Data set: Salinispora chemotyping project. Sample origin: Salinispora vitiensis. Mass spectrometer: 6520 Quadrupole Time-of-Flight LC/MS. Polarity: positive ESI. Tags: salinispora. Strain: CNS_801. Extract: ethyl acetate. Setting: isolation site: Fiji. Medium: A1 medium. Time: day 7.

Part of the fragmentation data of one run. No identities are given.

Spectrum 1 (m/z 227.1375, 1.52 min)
+++ [> 50 %] at m/z 227.1397.
+ [≤ 15 %] at m/z 151.0709	165.0864	199.1425	195.0968	153.1366	165.1273.

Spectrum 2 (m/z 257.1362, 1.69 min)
+++ [> 50 %] at m/z 163.0702.
++ [15–50 %] at m/z 195.0971	239.1210.
+ [≤ 15 %] at m/z 225.1110	151.0705	130.0641	151.0864	187.9747	164.1876	162.0836.

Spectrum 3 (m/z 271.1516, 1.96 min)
+++ [> 50 %] at m/z 195.0984	165.0873.
+ [≤ 15 %] at m/z 166.0874	196.1059	165.1201	195.1632	196.1342	166.1131.

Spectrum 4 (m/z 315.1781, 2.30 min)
+++ [> 50 %] at m/z 163.0736.
++ [15–50 %] at m/z 177.0884	209.1165	239.1239	240.1276.
+ [≤ 15 %] at m/z 239.1032	286.1705	208.0950	163.1263	240.1632.

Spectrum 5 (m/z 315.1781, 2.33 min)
+++ [> 50 %] at m/z 163.0723	239.1268.
++ [15–50 %] at m/z 240.1197	178.0788	113.0626	284.1732.
+ [≤ 15 %] at m/z 209.1098	163.1012	240.1472	207.0963.

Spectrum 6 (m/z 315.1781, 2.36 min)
+++ [> 50 %] at m/z 163.0699.
++ [15–50 %] at m/z 177.0891.
+ [≤ 15 %] at m/z 109.0487	151.0699	163.1133	163.1392.

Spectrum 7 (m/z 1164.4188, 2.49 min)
+++ [> 50 %] at m/z 158.1157.
++ [15–50 %] at m/z 1164.4103	1020.3322.
+ [≤ 15 %] at m/z 302.1978	145.0789	281.0441	877.2393	701.1324	1021.2978	1020.7085.

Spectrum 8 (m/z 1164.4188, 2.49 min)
+++ [> 50 %] at m/z 158.1176	113.0593	145.0832	701.1331.
++ [15–50 %] at m/z 176.1302	159.1195	337.0660	655.1209	207.0986	302.1968.

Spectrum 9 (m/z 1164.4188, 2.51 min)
+++ [> 50 %] at m/z 158.1175	1164.4199.
++ [15–50 %] at m/z 145.0827	702.1956	1103.3698	1020.3400	571.0953.
+ [≤ 15 %] at m/z 571.1183	701.1494	1021.7983.

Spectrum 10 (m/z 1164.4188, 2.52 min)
+++ [> 50 %] at m/z 158.1155	113.0563	701.1383.
++ [15–50 %] at m/z 101.0578	281.0464	145.0874	337.0717	281.0604	347.0557.
+ [≤ 15 %] at m/z 853.0132.

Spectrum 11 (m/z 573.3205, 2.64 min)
+++ [> 50 %] at m/z 315.1776	541.2949	283.1481.
++ [15–50 %] at m/z 207.0966	195.0996	177.0903.
+ [≤ 15 %] at m/z 227.1257	433.2035	541.4413	281.3116.

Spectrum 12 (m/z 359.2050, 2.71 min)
+++ [> 50 %] at m/z 177.0865.
++ [15–50 %] at m/z 265.1168.
+ [≤ 15 %] at m/z 123.0621	150.0742	136.0561	165.0837	177.1481	177.2269	123.0931.

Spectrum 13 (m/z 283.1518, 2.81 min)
+++ [> 50 %] at m/z 177.0890.
++ [15–50 %] at m/z 178.0874.
+ [≤ 15 %] at m/z 123.0677	148.0611.

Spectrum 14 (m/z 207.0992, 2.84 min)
+++ [> 50 %] at m/z 177.0858.
++ [15–50 %] at m/z 177.1103	135.0774.
+ [≤ 15 %] at m/z 135.0911	177.1342	177.8250	177.1710.

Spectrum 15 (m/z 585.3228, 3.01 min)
+++ [> 50 %] at m/z 195.1009.
++ [15–50 %] at m/z 417.2163	207.0962	315.1778	283.1523.
+ [≤ 15 %] at m/z 286.3239	207.1069	284.0437	196.1090	264.8953.

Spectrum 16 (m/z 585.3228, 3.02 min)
+++ [> 50 %] at m/z 207.0991.
++ [15–50 %] at m/z 195.0989	177.0855.
+ [≤ 15 %] at m/z 177.1908	208.1034	510.5514	567.4116	235.8686	207.1663	393.8538.

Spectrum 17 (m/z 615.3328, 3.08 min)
+++ [> 50 %] at m/z 283.1500	195.0911.
++ [15–50 %] at m/z 271.1444	521.2606	285.1705	583.3030.
+ [≤ 15 %] at m/z 269.1364	359.1979	225.1132	500.9965.

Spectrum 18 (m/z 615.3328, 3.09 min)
+++ [> 50 %] at m/z 177.0851	207.1017	191.0999	253.1424	163.0726.
+ [≤ 15 %] at m/z 191.1390	193.9904	176.2193	163.1263	253.2187.

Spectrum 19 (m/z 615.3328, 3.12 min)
+++ [> 50 %] at m/z 315.1815	615.3325	585.3204	584.1719.
++ [15–50 %] at m/z 207.0995	283.1549	284.1471.
+ [≤ 15 %] at m/z 209.1213	359.1915	301.1606.

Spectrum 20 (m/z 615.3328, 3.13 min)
+++ [> 50 %] at m/z 283.1527.
++ [15–50 %] at m/z 177.0857	239.1270	281.7563.
+ [≤ 15 %] at m/z 283.1945	522.2621	283.3128	269.1418	409.3828	498.1032.

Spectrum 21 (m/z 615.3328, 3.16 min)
+++ [> 50 %] at m/z 315.1756	283.1516	301.1594	177.0879	615.3284.
++ [15–50 %] at m/z 284.1546	270.1421	207.0912	284.1726.
+ [≤ 15 %] at m/z 283.1877.

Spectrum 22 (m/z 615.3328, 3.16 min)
+++ [> 50 %] at m/z 283.1511.
++ [15–50 %] at m/z 207.1016	269.1356	177.0888.
+ [≤ 15 %] at m/z 285.1623	253.1440	283.3222	521.2713	204.0081	521.6737.

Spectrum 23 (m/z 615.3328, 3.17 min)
+++ [> 50 %] at m/z 177.0882	283.1501.
++ [15–50 %] at m/z 207.0998	163.0656	178.0812.
+ [≤ 15 %] at m/z 176.2094	283.1992	177.1318	185.9950	177.1505.

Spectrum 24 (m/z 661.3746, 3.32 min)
+++ [> 50 %] at m/z 315.1743	629.3469	283.1488	359.2064	207.1003	163.0716	597.3187.
++ [15–50 %] at m/z 239.1244	329.1891.
+ [≤ 15 %] at m/z 629.2530.

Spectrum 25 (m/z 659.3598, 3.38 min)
+++ [> 50 %] at m/z 359.2022	659.3570	627.3308.
++ [15–50 %] at m/z 521.2811	345.1809	207.0960	283.1530	597.3172	656.2825	551.2823.

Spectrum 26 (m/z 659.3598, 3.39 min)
+++ [> 50 %] at m/z 207.1002	283.1534.
++ [15–50 %] at m/z 597.3204	418.2070	360.2018	239.1266	359.2029	329.1954	223.1267.
+ [≤ 15 %] at m/z 207.0731.

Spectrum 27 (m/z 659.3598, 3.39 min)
+++ [> 50 %] at m/z 207.0984.
++ [15–50 %] at m/z 177.0857	239.1250	283.1541	163.0711.
+ [≤ 15 %] at m/z 223.1351	206.1360	239.1024	207.2464	207.1514.

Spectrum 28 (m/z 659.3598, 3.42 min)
+++ [> 50 %] at m/z 283.1527	253.1395.
++ [15–50 %] at m/z 207.0999	163.0709	475.2256	239.1248	359.1980	269.1313.
+ [≤ 15 %] at m/z 597.3219	283.7901.

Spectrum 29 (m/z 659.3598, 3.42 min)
+++ [> 50 %] at m/z 207.0965.
++ [15–50 %] at m/z 177.0861	164.0723.
+ [≤ 15 %] at m/z 207.0725	239.1233	283.1490	237.1047	284.0718	253.1301	176.9537.

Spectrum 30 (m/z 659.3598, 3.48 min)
+++ [> 50 %] at m/z 359.2044	346.1799	177.0844	283.0397	475.2240.
++ [15–50 %] at m/z 629.3417	627.3216	283.1524	445.2161	315.1454.

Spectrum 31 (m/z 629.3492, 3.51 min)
+++ [> 50 %] at m/z 315.1772	283.1512.
++ [15–50 %] at m/z 629.3506.
+ [≤ 15 %] at m/z 140.8849	284.1096	253.1420	313.6662	313.1856	316.7935	316.1801.

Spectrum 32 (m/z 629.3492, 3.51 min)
+++ [> 50 %] at m/z 207.0994	177.0901.
++ [15–50 %] at m/z 208.1008	178.0839.
+ [≤ 15 %] at m/z 253.1370.

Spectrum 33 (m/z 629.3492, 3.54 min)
+++ [> 50 %] at m/z 315.1781.
++ [15–50 %] at m/z 283.1512	207.0982	316.1783	283.1207	177.0849.
+ [≤ 15 %] at m/z 629.3440	283.2404	315.2643	283.9610.

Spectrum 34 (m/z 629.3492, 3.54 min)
+++ [> 50 %] at m/z 283.1507.
++ [15–50 %] at m/z 207.0995.
+ [≤ 15 %] at m/z 284.1503	283.0424	283.0645	315.1716	283.2051	313.3149.

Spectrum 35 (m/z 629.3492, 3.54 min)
+++ [> 50 %] at m/z 207.0972	177.0898.
+ [≤ 15 %] at m/z 283.1407	177.8760	206.1758	177.1252	207.1537.

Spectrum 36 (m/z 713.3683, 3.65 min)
+++ [> 50 %] at m/z 337.1790	337.1579.
++ [15–50 %] at m/z 369.1786	683.3513	367.1679	338.1608	369.3712	684.3635	278.9000	513.8196.

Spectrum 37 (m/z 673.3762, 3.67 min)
+++ [> 50 %] at m/z 673.3732	359.2044.
++ [15–50 %] at m/z 283.1512.
+ [≤ 15 %] at m/z 207.0975	360.2027	284.8530	283.1934	283.7792	671.3069	669.3278.

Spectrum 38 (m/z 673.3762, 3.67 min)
+++ [> 50 %] at m/z 283.1519.
++ [15–50 %] at m/z 207.1006	359.2005.
+ [≤ 15 %] at m/z 177.0875	359.1553	178.0915	253.1413	329.1890	207.0497	284.1376.

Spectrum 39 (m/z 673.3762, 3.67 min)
+++ [> 50 %] at m/z 177.0882	207.0998.
++ [15–50 %] at m/z 283.1515.
+ [≤ 15 %] at m/z 208.1034	207.2663	177.9968	177.8368	283.1994.

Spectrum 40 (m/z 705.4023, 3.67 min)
+++ [> 50 %] at m/z 673.3742.
++ [15–50 %] at m/z 359.2055	674.3787	283.1513.
+ [≤ 15 %] at m/z 705.4022	207.0977	673.6373	673.6751	283.7499	207.1142.

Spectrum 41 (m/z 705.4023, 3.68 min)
+++ [> 50 %] at m/z 207.0989	177.0892.
++ [15–50 %] at m/z 283.1533.
+ [≤ 15 %] at m/z 208.0962	253.1397	176.0933	178.0916	207.1612	284.1499	329.1826.

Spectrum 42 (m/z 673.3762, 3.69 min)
+++ [> 50 %] at m/z 283.1516	207.0981.
++ [15–50 %] at m/z 359.2029.
+ [≤ 15 %] at m/z 177.0858	329.1972	284.1432	207.1401	253.1382	282.2606	284.2893.

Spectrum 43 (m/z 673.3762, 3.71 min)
+++ [> 50 %] at m/z 673.3752	283.1494.
++ [15–50 %] at m/z 359.2034	207.0975.
+ [≤ 15 %] at m/z 177.0907	284.0321	208.1843	669.1630	205.9659	283.2047.

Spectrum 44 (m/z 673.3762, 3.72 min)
+++ [> 50 %] at m/z 177.0889	207.0973.
++ [15–50 %] at m/z 178.0951.
+ [≤ 15 %] at m/z 193.1167	208.0971	206.1964	177.1435	283.1695.

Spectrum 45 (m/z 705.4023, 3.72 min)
+++ [> 50 %] at m/z 673.3720.
++ [15–50 %] at m/z 359.2054	283.1491	359.1737	207.0957.
+ [≤ 15 %] at m/z 568.3078	673.4634	674.3885	673.2915	705.4009.

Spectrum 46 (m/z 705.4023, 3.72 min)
+++ [> 50 %] at m/z 207.0993	177.0873.
++ [15–50 %] at m/z 283.1502.
+ [≤ 15 %] at m/z 208.0988	178.0813	359.2006	253.1408	207.1519	205.9710	359.2243.

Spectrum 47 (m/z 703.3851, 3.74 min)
+++ [> 50 %] at m/z 283.1484.
++ [15–50 %] at m/z 359.2029	207.0938.
+ [≤ 15 %] at m/z 177.0860	360.2071	284.1489	329.1927	284.1657	207.1963	327.1304.

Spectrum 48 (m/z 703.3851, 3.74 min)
+++ [> 50 %] at m/z 207.0999	177.0866.
++ [15–50 %] at m/z 283.1508.
+ [≤ 15 %] at m/z 208.1003	207.1863	253.1095	329.1800	253.1344	149.0699	207.2133.

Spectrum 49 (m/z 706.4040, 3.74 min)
+++ [> 50 %] at m/z 674.3786.
++ [15–50 %] at m/z 359.2056	675.3655.
+ [≤ 15 %] at m/z 675.4062	283.1543	674.5164	677.3152	253.1357	361.4238	674.1227.

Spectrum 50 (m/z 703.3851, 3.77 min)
+++ [> 50 %] at m/z 703.3812.
++ [15–50 %] at m/z 359.1995	283.1514.
+ [≤ 15 %] at m/z 359.1523	283.0997	360.0341	360.2126	673.3551	284.1490	357.2575.

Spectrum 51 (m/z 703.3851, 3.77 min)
+++ [> 50 %] at m/z 283.1513	359.2055.
++ [15–50 %] at m/z 207.0997	177.0866.
+ [≤ 15 %] at m/z 208.1049	208.1491	313.1671	359.9633	283.2253	284.2953.

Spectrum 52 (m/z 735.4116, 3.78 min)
+++ [> 50 %] at m/z 283.1534	207.1011.
++ [15–50 %] at m/z 359.2044	359.3958	673.3760	177.0880.
+ [≤ 15 %] at m/z 597.3200	358.6771	205.9011	594.5591.

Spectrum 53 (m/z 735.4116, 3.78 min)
+++ [> 50 %] at m/z 207.0991	283.1479.
++ [15–50 %] at m/z 253.1374	177.0861	206.2031.
+ [≤ 15 %] at m/z 207.1813	177.1132.

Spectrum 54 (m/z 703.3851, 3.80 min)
+++ [> 50 %] at m/z 703.3872	359.2004.
+ [≤ 15 %] at m/z 674.3491	699.7949	283.1524	359.2498	359.3874	673.3633	283.0411	612.5019.

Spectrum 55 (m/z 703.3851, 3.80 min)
+++ [> 50 %] at m/z 283.1533	177.0890	359.2019.
++ [15–50 %] at m/z 329.1872.
+ [≤ 15 %] at m/z 359.4442	284.1428	283.1982	688.5276	284.3129	283.3456.

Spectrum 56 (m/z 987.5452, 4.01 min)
+++ [> 50 %] at m/z 283.1517	207.0962.
++ [15–50 %] at m/z 320.3168.
+ [≤ 15 %] at m/z 177.0980	634.0627	892.1106	207.1212	618.8305	243.1328	886.1031.

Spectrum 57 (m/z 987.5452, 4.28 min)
+++ [> 50 %] at m/z 597.3210	987.5422.
++ [15–50 %] at m/z 673.3748.
+ [≤ 15 %] at m/z 598.3187	359.2080	567.3237	518.7631	567.3452	594.4658	359.1491.

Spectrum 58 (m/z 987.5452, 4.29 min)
+++ [> 50 %] at m/z 597.3231	673.3749.
++ [15–50 %] at m/z 283.1500	359.2001.
+ [≤ 15 %] at m/z 284.1567	641.3474	987.5535	207.1262	598.5717	598.3227.

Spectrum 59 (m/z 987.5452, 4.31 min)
+++ [> 50 %] at m/z 987.5458	597.3204.
+ [≤ 15 %] at m/z 598.3154	981.8870	982.8139	673.3731	956.5177	597.8899	359.2045	598.9028.

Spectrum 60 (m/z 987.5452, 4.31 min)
+++ [> 50 %] at m/z 597.3194.
++ [15–50 %] at m/z 359.2188	673.3649	359.2010	283.1482	922.3066.
+ [≤ 15 %] at m/z 673.4069	673.5800	594.3108	207.1062.
